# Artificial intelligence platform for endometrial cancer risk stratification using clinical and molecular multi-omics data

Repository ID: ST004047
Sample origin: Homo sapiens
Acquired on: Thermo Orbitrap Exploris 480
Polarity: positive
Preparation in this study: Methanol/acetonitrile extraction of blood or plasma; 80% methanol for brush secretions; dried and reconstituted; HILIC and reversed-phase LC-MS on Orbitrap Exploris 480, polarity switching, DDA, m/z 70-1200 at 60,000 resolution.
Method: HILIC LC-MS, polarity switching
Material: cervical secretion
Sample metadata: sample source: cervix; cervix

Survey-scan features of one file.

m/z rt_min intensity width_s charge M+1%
209.173 1.34 2.8e5 26 - -
845.624 1.34 2.5e5 11 - -
318.161 1.35 2.7e6 18 1 19
790.574 1.35 2.5e6 11 - -
384.133 1.35 1.4e6 9 - -
848.652 1.35 1.1e6 13 - -
719.470 1.35 7.8e5 18 1 46
850.667 1.35 7.5e5 19 - -
444.298 1.35 6.0e5 13 - -
607.764 1.35 5.2e5 9 - -
84.044 1.35 5.1e5 32 - -
161.092 1.35 5.0e5 11 - -
261.104 1.35 4.9e5 18 - -
380.425 1.35 3.9e5 4 - -
842.602 1.35 3.1e5 23 - -
87.044 1.35 3.0e5 12 - -
226.217 1.35 2.7e5 19 - -
557.456 1.35 2.5e5 16 - -
242.248 1.35 2.5e5 9 - -
354.212 1.35 2.4e5 13 - -
490.459 1.36 1.1e6 5 - -
134.081 1.36 7.0e5 16 - -
245.733 1.36 4.0e5 3 - -
289.257 1.36 3.0e5 11 - -
262.111 1.36 2.6e5 7 - -
354.409 1.36 2.4e5 3 - -
136.062 1.37 2.2e6 42 - -
421.273 1.37 1.1e6 18 - -
712.006 1.37 8.4e5 13 2 50
372.244 1.37 3.9e5 9 - -
300.093 1.37 3.5e5 17 - -
443.255 1.37 3.5e5 8 - -
781.594 1.37 2.8e5 17 - -
860.613 1.37 2.4e5 14 - -
519.042 1.37 2.4e5 5 - -
748.035 1.38 1.6e6 16 - -
583.076 1.38 6.9e5 4 3 66
250.094 1.38 5.5e5 21 - -
800.556 1.38 4.1e5 12 - -
796.525 1.38 3.3e5 16 - -
851.671 1.38 3.3e5 20 - -
847.639 1.38 2.8e5 18 - -
863.585 1.38 2.6e5 11 - -
836.558 1.38 2.6e5 7 - -
533.354 1.38 2.4e5 7 - -
818.605 1.40 2.3e6 17 1 50
776.558 1.40 2.2e6 12 1 47
822.636 1.40 1.9e6 15 - -
774.542 1.40 1.7e6 12 1 47
821.624 1.40 1.4e6 14 - -
286.311 1.40 1.2e6 11 1 24
532.351 1.40 8.1e5 9 2 63
400.107 1.40 7.5e5 9 - -
799.329 1.40 5.9e5 3 1 55
849.655 1.40 5.2e5 14 - -
798.540 1.40 5.2e5 10 1 56
963.374 1.40 4.3e5 3 - -
844.620 1.40 4.2e5 15 - -
813.508 1.40 3.6e5 17 1 64
866.098 1.40 3.3e5 11 - -
344.140 1.40 3.1e5 10 - -
686.944 1.40 3.0e5 21 - -
635.539 1.40 3.0e5 9 - -
252.269 1.40 3.0e5 7 - -
192.087 1.40 2.8e5 10 - -
550.350 1.40 2.6e5 23 - -
708.456 1.40 2.4e5 7 - -
607.095 1.41 9.4e5 11 3 75
400.168 1.41 7.0e5 9 - -
856.581 1.41 4.0e5 13 1 85
962.371 1.41 3.7e5 6 - -
789.559 1.41 3.5e5 8 - -
747.607 1.41 2.5e5 15 - -
516.301 1.41 2.4e5 13 - -
396.420 1.42 2.2e6 5 1 26
415.253 1.42 1.8e6 24 - -
300.290 1.42 9.4e5 16 - -
144.065 1.42 7.0e5 15 - -
444.800 1.42 4.0e5 12 - -
804.532 1.42 3.7e5 6 - -
790.516 1.42 2.8e5 11 - -
294.229 1.42 2.5e5 10 - -
264.269 1.42 2.5e5 10 - -
137.046 1.42 2.4e5 3 - -
453.209 1.43 1.5e6 10 - -
778.574 1.43 9.5e5 16 1 46
734.521 1.43 4.1e5 11 - -
558.872 1.43 3.5e5 12 - -
804.590 1.43 3.1e5 15 - -
659.312 1.43 2.7e5 3 - -
522.339 1.43 2.6e5 10 - -
820.621 1.44 2.6e6 15 - -
871.329 1.44 1.3e6 5 1 80
780.590 1.44 5.5e5 15 - -
901.626 1.44 5.2e5 9 2 83
460.311 1.44 4.9e5 11 - -
529.225 1.44 4.2e5 5 - -
85.175 1.44 3.3e5 11 - -
392.292 1.44 3.2e5 11 - -
865.597 1.44 3.2e5 13 - -
